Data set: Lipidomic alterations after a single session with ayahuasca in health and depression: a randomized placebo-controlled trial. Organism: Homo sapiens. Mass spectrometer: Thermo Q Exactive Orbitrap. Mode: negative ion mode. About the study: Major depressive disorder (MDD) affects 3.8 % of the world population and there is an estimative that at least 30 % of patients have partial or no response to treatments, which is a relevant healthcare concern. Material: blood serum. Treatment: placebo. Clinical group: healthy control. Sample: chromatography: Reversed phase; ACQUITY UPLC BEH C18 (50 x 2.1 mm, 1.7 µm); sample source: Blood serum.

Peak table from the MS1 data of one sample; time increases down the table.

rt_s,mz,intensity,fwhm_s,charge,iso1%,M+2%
630,338.914,3.0e5,27,-,-,-
630,350.850,3.0e5,32,-,-,-
630,950.610,2.8e5,11,-,-,-
630,500.917,2.6e5,9,-,-,-
630,597.218,2.5e5,12,-,-,-
630,183.033,2.3e5,35,-,-,-
631,306.027,3.1e5,16,-,-,-
631,300.263,2.5e5,9,-,-,-
631,124.847,1.8e5,18,-,-,-
632,603.252,4.1e5,31,-,-,-
632,255.949,4.1e5,24,-,-,-
632,256.946,4.1e5,35,-,-,-
632,689.558,3.2e5,17,-,-,-
632,377.004,3.0e5,4,-,-,-
632,314.873,2.6e5,13,-,-,-
632,409.405,2.0e5,7,-,-,-
633,392.905,4.6e5,42,-,-,-
633,711.343,4.0e5,10,-,-,-
633,416.976,3.5e5,48,-,-,-
633,496.891,3.4e5,36,-,-,-
633,727.283,2.8e5,8,-,-,-
633,465.431,2.5e5,20,-,-,-
633,141.062,2.5e5,38,-,-,-
633,449.098,2.1e5,4,-,-,-
633,412.951,4.5e5,33,-,-,-
633,396.983,4.1e5,27,-,-,-
633,375.895,3.4e5,40,-,-,-
633,769.367,3.3e5,15,-,-,-
633,285.026,3.3e5,61,-,-,-
633,445.258,3.0e5,4,-,-,-
633,199.098,2.9e5,34,-,-,-
633,561.452,2.9e5,10,-,-,-
633,376.892,2.7e5,6,-,-,-
633,375.166,2.5e5,4,-,-,-
634,291.008,4.2e5,37,-,-,-
634,360.977,4.0e5,52,-,-,-
634,315.927,3.9e5,28,-,-,-
634,478.934,3.9e5,47,-,-,-
634,228.045,2.7e5,10,-,-,-
634,445.244,2.3e5,15,-,-,-
634,671.296,2.3e5,11,-,-,-
635,621.474,4.3e5,13,-,-,-
635,156.944,3.5e5,44,-,-,-
635,300.081,3.5e5,63,-,-,-
635,311.296,3.1e5,9,-,-,-
635,275.026,2.6e5,28,-,-,-
635,217.017,2.1e5,4,-,-,-
635,211.134,1.9e5,5,-,-,-
635,373.011,4.4e5,18,-,-,-
635,750.304,4.1e5,29,-,-,-
635,621.208,3.5e5,27,-,-,-
635,372.887,3.0e5,52,-,-,-
635,203.030,2.7e5,21,-,-,-
635,403.234,2.7e5,11,-,-,-
635,332.884,2.4e5,12,-,-,-
636,490.873,4.7e5,40,-,-,-
636,509.360,4.4e5,14,-,-,-
636,469.029,3.1e5,8,-,-,-
636,287.045,2.7e5,6,-,-,-
636,452.456,2.7e5,6,-,-,-
636,156.998,2.5e5,6,-,-,-
636,209.934,2.3e5,8,-,-,-
637,328.959,4.3e5,21,-,-,-
637,301.166,3.7e5,10,-,-,-
637,396.877,3.5e5,23,-,-,-
637,569.356,3.0e5,9,-,-,-
637,353.930,2.7e5,18,-,-,-
637,366.270,2.5e5,8,-,-,-
637,597.218,2.4e5,3,-,-,-
637,801.302,2.2e5,6,-,-,-
637,187.098,2.1e5,4,-,-,-
638,394.980,4.3e5,58,-,-,-
638,567.378,3.6e5,22,-,-,-
638,284.031,3.4e5,34,-,-,-
638,314.981,2.9e5,62,-,-,-
638,336.952,2.8e5,41,-,-,-
638,235.954,2.4e5,11,-,-,-
638,375.167,2.4e5,6,-,-,-
638,198.976,2.3e5,7,-,-,-
638,203.983,2.2e5,16,-,-,-
638,643.555,4.3e5,16,-,-,-
638,478.985,3.3e5,15,-,-,-
638,869.675,3.1e5,16,-,-,-
638,545.457,3.1e5,4,-,-,-
638,203.991,3.0e5,43,-,-,-
638,507.478,3.0e5,16,-,-,-
638,689.310,2.8e5,19,-,-,-
638,151.040,2.6e5,5,-,-,-
638,469.311,2.6e5,8,-,-,-
639,608.454,3.9e5,4,-,-,-
639,531.285,3.9e5,28,-,-,-
639,630.342,3.6e5,28,-,-,-
639,751.306,2.8e5,14,-,-,-
639,217.088,2.5e5,48,-,-,-
639,635.633,2.5e5,4,-,-,-
639,572.823,2.4e5,6,-,-,-
639,268.902,2.3e5,11,-,-,-
639,375.294,2.3e5,6,-,-,-
639,259.119,2.0e5,11,-,-,-
640,196.994,3.9e5,40,-,-,-
